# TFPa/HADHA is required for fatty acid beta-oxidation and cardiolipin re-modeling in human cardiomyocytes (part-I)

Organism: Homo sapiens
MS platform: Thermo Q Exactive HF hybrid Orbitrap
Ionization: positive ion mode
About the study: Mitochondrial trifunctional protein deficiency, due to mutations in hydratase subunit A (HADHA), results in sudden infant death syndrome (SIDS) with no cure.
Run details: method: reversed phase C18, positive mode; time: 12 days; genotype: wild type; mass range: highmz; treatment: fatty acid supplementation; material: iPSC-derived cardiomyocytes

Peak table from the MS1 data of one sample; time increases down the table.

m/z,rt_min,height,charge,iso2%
1291.414,6.59,3.6e4,-,-
1305.426,6.59,3.6e4,2,-
1315.937,6.59,3.6e4,2,-
1629.213,6.59,4.9e4,1,-
1699.219,6.59,3.7e4,-,-
1283.411,6.59,3.6e4,-,-
1253.429,6.59,3.5e4,-,-
1748.196,6.60,5.1e4,1,79
1436.180,6.60,4.0e4,-,-
1266.437,6.60,3.8e4,-,-
1303.425,6.60,3.7e4,2,-
1613.229,6.60,8.7e4,1,-
1236.039,6.75,5.4e4,-,-
1237.043,6.76,4.8e4,-,-
1312.070,6.80,2.8e5,1,45
1264.061,6.80,2.1e5,-,-
1387.886,6.80,6.7e4,1,34
1366.905,6.80,3.9e4,1,15
1238.050,6.82,1.7e5,1,42
1211.087,6.82,9.5e4,-,-
1365.893,6.82,5.4e4,-,-
1422.831,6.82,4.9e4,1,24
1288.064,6.82,1.5e5,1,44
1419.828,6.82,1.4e5,1,-
1477.788,6.83,4.6e4,1,100
1261.107,6.83,1.9e5,1,49
1421.830,6.83,9.3e4,-,-
1212.093,6.83,5.3e4,1,11
1287.123,6.83,4.3e4,-,-
1342.897,6.83,8.5e4,1,-
1426.242,6.84,5.1e4,1,21
1616.333,6.84,4.1e4,1,64
1265.070,6.84,1.6e5,1,14
1237.105,6.85,3.2e5,1,33
1210.143,6.85,8.0e4,1,27
1564.211,6.85,6.9e4,1,-
1586.193,6.85,6.7e4,1,51
1400.229,6.85,3.7e4,1,46
1236.161,6.85,3.6e4,-,-
1609.178,6.85,6.6e4,1,-
